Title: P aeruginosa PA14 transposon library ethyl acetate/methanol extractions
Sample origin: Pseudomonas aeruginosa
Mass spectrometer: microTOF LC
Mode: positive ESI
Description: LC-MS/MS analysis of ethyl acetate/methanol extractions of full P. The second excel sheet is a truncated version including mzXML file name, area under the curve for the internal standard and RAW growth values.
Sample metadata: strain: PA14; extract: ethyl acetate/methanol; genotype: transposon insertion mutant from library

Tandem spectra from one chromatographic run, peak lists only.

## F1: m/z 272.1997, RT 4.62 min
MZ	rel_int %
105.0216	1
115.0480	1
117.0737	1
120.0370	1
130.0631	2
145.0511	2
146.0573	1
147.0654	6
156.0803	1
158.0694	1
159.0669	40
160.0726	5
168.0802	3
169.0813	2
169.9693	1
172.0722	24
173.0818	4
175.0643	14
176.0709	2
183.0678	1
184.0757	33
185.0829	19
186.0888	4
187.0613	1
188.0655	2
189.0705	1
195.2250	1
198.0887	1
214.1235	2
232.0952	1
238.8636	1
245.1501	1
249.0376	1
270.1855	36
272.2006	100

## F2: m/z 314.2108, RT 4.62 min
MZ	rel_int %
104.0441	5
130.0636	8
156.0829	4
158.0577	17
159.0678	62
160.0732	20
162.0553	18
172.0766	52
173.0831	7
174.0553	14
175.0591	15
176.0668	13
183.0733	7
184.0747	51
185.0782	15
186.0894	24
188.0670	12
196.0732	9
197.0818	9
198.0891	17
200.1049	5
201.1110	5
202.0874	5
210.0918	9
211.0951	11
212.1031	13
216.1053	15
224.1025	5
225.1083	5
226.0465	5
226.1232	6
230.1183	10
296.1991	15
297.2017	5
312.1892	7
314.2131	100

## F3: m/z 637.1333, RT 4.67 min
MZ	rel_int %
110.0714	7
165.0857	8
175.0647	26
176.0730	7
222.1917	8
240.0968	8
247.0803	7
248.0029	6
260.1662	100
261.1621	17
270.9838	6
274.9431	9
276.9322	13
289.0108	23
294.9420	53
295.9417	24
300.0028	9
302.9911	16
307.0078	11
312.9508	10
333.9872	22
349.0443	8
357.1449	7
415.1201	7
416.1104	8
421.0370	14
457.1007	8
459.0992	20
460.1095	10
493.1203	6
534.0812	10
536.0887	83
537.0831	21
538.0688	13
552.0518	10
556.8246	6

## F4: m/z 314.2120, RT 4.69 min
MZ	rel_int %
81.0695	2
130.0634	2
132.0472	2
145.0514	2
146.0530	3
156.0759	2
158.0591	10
159.0685	49
160.0753	10
162.0544	15
172.0750	28
173.0828	7
174.0550	4
175.0640	8
176.0706	7
183.0682	5
184.0760	17
185.0798	5
186.0904	11
188.0701	8
189.0768	2
196.0715	4
198.0892	12
199.0983	3
200.1028	3
202.0877	5
210.0954	5
212.1084	4
216.1025	6
225.1113	2
226.1224	2
230.1158	3
296.1992	10
297.2028	2
312.1992	3
314.2116	100

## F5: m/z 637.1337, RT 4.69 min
MZ	rel_int %
133.0834	6
146.0543	6
171.1351	11
175.0637	25
188.0665	15
260.1640	100
261.1690	18
262.0159	7
262.1625	8
268.2870	8
273.9844	7
276.9309	41
285.9880	8
289.0107	29
293.9337	8
294.9437	29
300.9976	6
303.0026	8
305.0141	7
307.0277	9
312.9579	9
317.9504	7
332.9972	10
333.9911	29
404.4720	12
407.0141	6
415.1097	8
433.0464	7
459.1115	20
492.1401	9
521.1083	9
533.1228	7
534.0921	19
536.0892	41
537.0913	17
538.0818	13

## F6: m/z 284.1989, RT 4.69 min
MZ	rel_int %
59.9518	5
117.0533	6
145.0514	5
146.0596	33
147.0685	8
154.0646	10
158.0538	9
159.0680	39
160.0648	10
162.0529	8
171.0639	5
172.0780	34
174.0575	9
175.0609	99
176.0670	14
180.0708	6
183.0683	9
184.0732	32
185.0823	30
186.0556	100
187.0507	11
188.0675	13
196.9481	5
198.0896	22
200.0716	8
201.0799	6
202.0889	13
212.0863	5
214.0868	6
216.1026	9
226.1142	5
229.1048	6
230.1190	6
241.1452	5
265.1433	5
284.1996	86

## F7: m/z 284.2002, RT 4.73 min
MZ	rel_int %
120.0510	4
129.0697	4
144.0351	6
145.0466	4
146.0620	45
147.0726	12
156.8697	5
158.0452	6
159.0673	33
160.0712	22
162.0530	12
168.0829	11
169.0897	4
170.0608	12
170.9847	5
172.0723	34
174.0542	17
175.0640	81
176.0728	11
179.0626	7
183.0679	11
184.0757	59
185.0769	12
186.0556	32
187.0773	4
188.0720	12
198.0905	11
200.0721	6
202.0800	11
212.1044	6
216.0962	5
224.2390	7
235.9664	5
284.1992	100

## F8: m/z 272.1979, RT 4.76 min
MZ	rel_int %
116.0481	3
138.1299	2
146.0614	2
147.0645	2
158.0531	2
159.0688	21
160.0736	8
172.0774	26
173.0812	13
174.0485	3
175.0626	15
178.0402	2
179.0452	4
183.0703	3
184.0759	26
185.0807	8
186.0837	5
188.0784	4
189.0696	3
193.0658	3
198.0926	9
199.1000	4
200.1014	3
202.0879	5
210.1960	2
214.1232	3
216.0863	3
226.0749	3
234.9878	2
248.0022	3
270.1812	36
272.1985	100

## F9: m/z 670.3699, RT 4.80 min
MZ	rel_int %
111.0447	11
129.0476	11
137.0681	11
148.0555	11
153.0608	15
153.1254	24
171.1353	38
191.0260	11
201.0021	10
201.0654	11
203.0251	20
221.0326	11
245.0272	23
245.9986	10
263.0518	19
269.1227	12
286.0798	13
305.1129	26
315.1047	100
317.1347	24
331.1372	11
333.1255	25
355.1828	11
357.1945	12
373.1575	29
381.2590	70
382.2636	12
391.1525	15
392.1563	13
409.1729	14
503.2415	28
504.2209	12
527.3220	18
537.2155	15
561.2908	12
565.3229	11

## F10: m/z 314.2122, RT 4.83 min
MZ	rel_int %
146.0562	6
158.0611	11
159.0669	71
160.0717	23
162.0519	7
163.0561	4
171.0960	2
172.0744	29
173.0846	4
174.0611	6
175.0622	13
176.0714	5
183.0633	7
184.0768	29
185.0787	7
186.0905	12
187.0961	4
188.0698	9
196.0770	3
197.0789	3
198.0884	5
199.0938	6
202.0887	3
202.1607	3
212.1056	9
214.1233	2
216.1018	8
224.1075	11
240.8969	4
268.1577	2
284.1965	2
286.1771	3
296.1982	7
297.1974	6
312.1995	4
314.2120	100

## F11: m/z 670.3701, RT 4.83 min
MZ	rel_int %
71.0471	20
85.0442	11
99.0537	10
129.0565	21
153.0530	12
153.1207	18
169.0460	13
171.1389	20
185.0105	22
187.0214	9
189.0790	9
211.0286	10
211.1305	25
237.0345	10
245.0466	11
263.0358	9
271.1123	10
281.1209	15
305.1286	24
315.1032	100
320.8769	11
329.1335	14
333.1206	15
356.1529	10
357.1856	10
381.2578	75
382.2638	12
391.1562	11
409.1599	19
413.4159	12
503.2550	28
519.1996	14
527.3199	24
537.2268	26
538.2335	10
543.2872	9

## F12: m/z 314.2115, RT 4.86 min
MZ	rel_int %
123.9868	3
129.0554	3
146.0580	5
157.0895	2
158.0599	9
159.0671	35
160.0717	15
161.0729	5
162.0529	5
171.0683	3
172.0770	20
173.0833	8
174.0551	7
175.0614	13
176.0713	13
183.0660	8
184.0759	12
185.0831	10
186.0954	7
188.0652	5
189.0750	4
192.0677	3
196.0781	4
197.0755	5
198.0898	22
202.0878	6
203.0867	5
210.0898	8
212.1109	4
226.1214	3
240.1445	3
260.0509	3
268.1720	3
296.1989	10
312.2285	12
314.2101	100
